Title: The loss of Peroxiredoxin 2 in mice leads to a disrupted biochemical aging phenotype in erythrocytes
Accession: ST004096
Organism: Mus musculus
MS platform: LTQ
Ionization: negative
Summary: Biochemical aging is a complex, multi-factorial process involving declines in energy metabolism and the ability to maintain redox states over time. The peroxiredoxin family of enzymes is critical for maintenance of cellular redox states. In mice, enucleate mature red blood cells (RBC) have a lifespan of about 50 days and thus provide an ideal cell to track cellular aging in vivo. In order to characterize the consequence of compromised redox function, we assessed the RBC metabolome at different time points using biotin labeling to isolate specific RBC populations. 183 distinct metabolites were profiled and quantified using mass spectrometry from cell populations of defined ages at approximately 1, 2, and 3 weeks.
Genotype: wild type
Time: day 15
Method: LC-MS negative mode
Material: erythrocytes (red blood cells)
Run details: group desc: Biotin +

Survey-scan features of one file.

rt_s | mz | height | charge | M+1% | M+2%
244 | 156.4 | 4.6e4 | - | - | -
246 | 604.1 | 1.4e4 | - | - | -
247 | 143.2 | 9.8e4 | 1 | 14 | -
258 | 106.4 | 2.5e4 | - | - | -
262 | 106.4 | 2.3e4 | - | - | -
263 | 512.2 | 1.3e4 | 1 | 31 | 10
263 | 229.0 | 3.1e4 | 1 | 13 | -
268 | 106.4 | 2.6e4 | - | - | -
277 | 157.2 | 9.7e4 | - | - | -
277 | 211.2 | 1.8e4 | - | - | -
279 | 293.1 | 2.3e5 | 1 | 19 | 3
282 | 243.2 | 3.2e5 | 1 | 13 | 2
285 | 305.1 | 3.6e4 | 1 | 20 | 4
288 | 424.8 | 4.1e4 | - | - | -
288 | 362.8 | 2.4e4 | 1 | 14 | -
289 | 311.1 | 2.2e4 | - | - | -
291 | 299.2 | 3.1e4 | 1 | 18 | -
292 | 313.1 | 9.0e4 | 1 | 17 | 5
294 | 145.0 | 5.2e4 | - | - | -
295 | 106.2 | 2.2e4 | - | - | -
296 | 190.3 | 6.4e6 | 1 | 10 | 1
296 | 189.5 | 1.6e6 | - | - | -
296 | 188.5 | 1.8e5 | - | - | -
296 | 381.2 | 4.4e4 | 1 | 16 | 4
296 | 236.1 | 3.8e4 | 1 | 16 | 7
296 | 235.2 | 1.8e4 | - | - | -
296 | 250.9 | 1.7e4 | - | - | -
296 | 257.3 | 1.9e4 | 1 | 20 | -
298 | 297.2 | 6.3e4 | 1 | 21 | -
298 | 171.2 | 6.2e4 | - | - | -
301 | 645.0 | 4.0e4 | 1 | 29 | 7
301 | 474.7 | 6.2e4 | 1 | 8 | 3
301 | 412.8 | 3.0e4 | 1 | 11 | -
301 | 339.2 | 1.9e4 | 1 | 26 | -
302 | 277.1 | 1.8e4 | - | - | -
303 | 257.2 | 1.8e4 | 1 | 14 | -
304 | 407.3 | 7.0e4 | 1 | 28 | 8
304 | 211.2 | 1.8e4 | - | - | -
304 | 447.2 | 1.7e4 | 1 | 17 | 23
304 | 271.2 | 4.6e4 | 1 | 16 | -
